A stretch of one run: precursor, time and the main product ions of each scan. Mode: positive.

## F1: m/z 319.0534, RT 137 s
#1 213.9841 <56>
#2 217.8869 <181>
#3 217.9003 <183>
#4 231.9950 <999>
#5 250.0055 <789>
#6 255.0109 <378>
#7 273.0212 <179>
#8 278.0271 <71>
#9 301.1178 <30>
#10 301.6920 <60>

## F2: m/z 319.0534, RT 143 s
#1 213.9847 <72>
#2 220.1758 <235>
#3 231.9949 <999>
#4 250.0055 <862>
#5 255.0108 <469>
#6 273.0214 <184>
#7 278.0262 <39>
#8 301.6877 <44>
#9 301.7050 <33>

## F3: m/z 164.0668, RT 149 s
#1 82.0143 <106>
#2 100.0248 <999>
#3 118.0352 <447>
#4 123.0406 <171>
#5 141.0510 <60>
#6 146.0601 <339>
#7 164.0707 <285>

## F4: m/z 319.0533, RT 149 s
#1 213.9843 <77>
#2 217.0050 <216>
#3 217.0185 <212>
#4 231.9950 <999>
#5 250.0055 <747>
#6 255.0110 <402>
#7 273.0219 <206>
#8 275.1016 <39>
#9 278.0267 <43>
#10 286.8534 <32>
#11 301.6902 <56>

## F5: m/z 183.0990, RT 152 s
#1 72.9378 <93>
#2 90.9482 <78>
#3 95.0860 <24>
#4 113.9639 <773>
#5 118.9675 <78>
#6 123.0806 <56>
#7 131.9743 <438>
#8 137.0961 <31>
#9 141.9586 <222>
#10 141.9832 <51>
#11 154.9902 <88>
#12 159.9691 <364>
#13 165.0909 <42>
#14 183.0992 <999>

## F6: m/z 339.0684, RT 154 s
#1 84.9603 <597>
#2 102.9707 <98>
#3 120.9809 <43>
#4 288.0576 <191>
#5 298.0419 <183>
#6 301.6895 <57>
#7 306.0690 <101>
#8 316.0525 <999>
#9 334.0634 <228>
#10 339.0695 <62>

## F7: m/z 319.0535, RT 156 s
#1 213.9845 <32>
#2 217.1823 <440>
#3 231.9951 <999>
#4 237.0008 <40>
#5 250.0056 <689>
#6 255.0107 <417>
#7 273.0214 <182>
#8 278.0279 <58>
#9 301.6845 <30>
#10 301.7000 <56>

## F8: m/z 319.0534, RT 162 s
#1 213.9846 <49>
#2 216.2727 <141>
#3 231.9949 <999>
#4 250.0056 <696>
#5 255.0109 <405>
#6 273.0217 <187>
#7 278.0264 <52>
#8 301.6998 <69>

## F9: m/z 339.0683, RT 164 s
#1 84.9602 <676>
#2 96.9792 <42>
#3 102.9708 <130>
#4 120.9813 <53>
#5 176.1648 <52>
#6 208.8908 <44>
#7 211.9346 <44>
#8 220.9111 <209>
#9 220.9287 <109>
#10 220.9399 <166>
#11 220.9500 <108>
#12 261.1106 <55>
#13 288.0566 <195>
#14 298.0424 <184>
#15 306.0680 <95>
#16 316.0523 <999>
#17 334.0634 <281>
#18 339.0688 <140>

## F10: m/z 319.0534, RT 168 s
#1 213.9843 <56>
#2 231.9950 <999>
#3 237.0002 <30>
#4 250.0054 <906>
#5 255.0109 <475>
#6 273.0215 <211>
#7 278.0266 <60>

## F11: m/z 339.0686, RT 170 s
#1 84.9603 <862>
#2 102.9706 <218>
#3 111.0442 <92>
#4 120.9809 <75>
#5 220.8992 <207>
#6 220.9181 <229>
#7 220.9312 <241>
#8 220.9422 <186>
#9 275.3366 <61>
#10 280.9525 <63>
#11 288.0578 <318>
#12 298.0151 <71>
#13 298.0424 <205>
#14 298.3327 <67>
#15 301.6966 <81>
#16 306.0683 <119>
#17 316.0525 <999>
#18 334.0629 <265>
#19 339.0674 <202>

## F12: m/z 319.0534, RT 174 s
#1 124.0481 <33>
#2 213.9847 <65>
#3 217.8631 <310>
#4 231.9950 <999>
#5 237.0005 <33>
#6 250.0056 <790>
#7 255.0110 <562>
#8 273.0215 <253>
#9 278.0274 <90>
#10 301.6991 <49>

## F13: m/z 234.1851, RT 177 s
#1 54.0513 <25>
#2 70.0606 <27>
#3 105.0257 <29>
#4 113.0892 <29>
#5 156.8549 <33>
#6 216.0847 <54>
#7 216.1382 <44>
#8 216.1493 <34>
#9 216.8944 <496>
#10 234.1851 <999>

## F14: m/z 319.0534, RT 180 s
#1 213.9845 <83>
#2 219.8522 <203>
#3 231.9949 <999>
#4 250.0056 <817>
#5 255.0109 <500>
#6 273.0214 <206>
#7 278.0272 <80>
#8 301.6917 <42>

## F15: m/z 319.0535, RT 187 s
#1 213.9846 <68>
#2 220.8868 <44>
#3 220.9046 <100>
#4 220.9199 <62>
#5 220.9307 <71>
#6 220.9408 <42>
#7 231.9950 <999>
#8 250.0055 <778>
#9 255.0108 <476>
#10 273.0217 <215>
#11 278.0269 <77>

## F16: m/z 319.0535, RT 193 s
#1 213.9843 <73>
#2 218.9218 <234>
#3 231.9950 <999>
#4 250.0056 <832>
#5 255.0109 <541>
#6 273.0211 <210>
#7 278.0277 <101>
#8 301.6905 <36>

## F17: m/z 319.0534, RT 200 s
#1 213.9846 <63>
#2 231.9949 <999>
#3 250.0055 <840>
#4 255.0108 <466>
#5 273.0214 <209>
#6 278.0267 <115>
#7 296.0373 <33>
#8 301.7028 <36>

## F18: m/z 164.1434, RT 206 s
#1 82.0143 <24>
#2 100.0248 <212>
#3 107.0732 <9>
#4 108.0810 <7>
#5 118.0351 <93>
#6 123.0404 <43>
#7 141.0509 <19>
#8 164.1434 <999>

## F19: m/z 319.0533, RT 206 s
#1 195.9746 <33>
#2 213.9847 <48>
#3 231.9950 <999>
#4 237.0011 <57>
#5 250.0056 <841>
#6 255.0108 <498>
#7 273.0214 <261>
#8 278.0271 <77>
#9 301.6950 <35>

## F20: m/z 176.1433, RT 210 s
#1 97.0081 <63>
#2 106.9922 <141>
#3 107.0732 <32>
#4 120.0810 <16>
#5 125.0026 <418>
#6 130.0079 <36>
#7 148.0185 <64>
#8 158.0028 <139>
#9 176.1433 <999>

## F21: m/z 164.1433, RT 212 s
#1 82.0144 <69>
#2 100.0247 <628>
#3 118.0351 <280>
#4 123.0405 <138>
#5 136.0757 <35>
#6 141.0508 <58>
#7 164.1434 <999>

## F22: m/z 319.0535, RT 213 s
#1 55.9351 <47>
#2 213.9849 <84>
#3 231.9950 <999>
#4 237.0005 <51>
#5 250.0056 <864>
#6 255.0110 <505>
#7 273.0215 <212>
#8 278.0270 <89>
#9 278.0598 <268>
#10 296.0377 <41>
#11 301.6861 <35>
#12 301.7029 <44>

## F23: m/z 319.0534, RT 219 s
#1 213.9844 <80>
#2 231.9950 <999>
#3 250.0056 <817>
#4 255.0111 <459>
#5 273.0215 <217>
#6 278.0267 <132>
#7 301.6974 <51>

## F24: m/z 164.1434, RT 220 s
#1 82.0144 <30>
#2 100.0248 <241>
#3 118.0351 <106>
#4 123.0405 <50>
#5 141.0508 <21>
#6 164.1434 <999>

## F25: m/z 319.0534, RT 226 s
#1 86.0970 <38>
#2 132.1020 <40>
#3 142.0498 <38>
#4 213.9848 <78>
#5 231.9951 <999>
#6 245.1389 <31>
#7 250.0056 <803>
#8 255.0108 <522>
#9 273.0214 <188>
#10 278.0263 <95>

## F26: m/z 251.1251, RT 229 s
#1 54.0762 <24>
#2 59.0499 <74>
#3 65.9968 <25>
#4 103.9251 <27>
#5 107.0862 <28>
#6 128.8410 <29>
#7 149.1949 <30>
#8 191.1061 <39>
#9 219.1016 <47>
#10 219.1129 <29>
#11 227.9442 <52>
#12 227.9554 <57>
#13 233.1172 <68>
#14 233.1650 <95>
#15 251.1255 <999>

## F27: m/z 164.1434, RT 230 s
#1 82.0143 <46>
#2 100.0247 <390>
#3 118.0351 <166>
#4 123.0405 <94>
#5 136.0758 <14>
#6 141.0508 <41>
#7 164.1433 <999>

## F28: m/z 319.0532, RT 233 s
#1 213.9849 <87>
#2 231.9949 <999>
#3 237.0009 <31>
#4 250.0054 <776>
#5 255.0108 <526>
#6 273.0213 <216>
#7 278.0272 <115>
#8 301.1907 <37>
#9 301.6871 <35>

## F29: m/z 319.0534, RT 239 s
#1 213.9849 <72>
#2 231.9949 <999>
#3 237.0005 <40>
#4 250.0055 <733>
#5 255.0110 <548>
#6 268.0158 <35>
#7 273.0218 <195>
#8 278.0267 <128>
#9 301.6982 <52>

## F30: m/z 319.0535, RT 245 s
#1 213.9845 <73>
#2 231.9950 <999>
#3 237.0000 <41>
#4 250.0056 <820>
#5 255.0108 <544>
#6 273.0215 <275>
#7 278.0268 <166>
#8 301.6970 <31>

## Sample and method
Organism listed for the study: Synechococcus and Environmental
Instrument: Q-Exactive HF
Preparation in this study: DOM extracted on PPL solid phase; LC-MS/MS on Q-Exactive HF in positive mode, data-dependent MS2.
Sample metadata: method: Q-Exactive HF, positive mode, MS2
Project: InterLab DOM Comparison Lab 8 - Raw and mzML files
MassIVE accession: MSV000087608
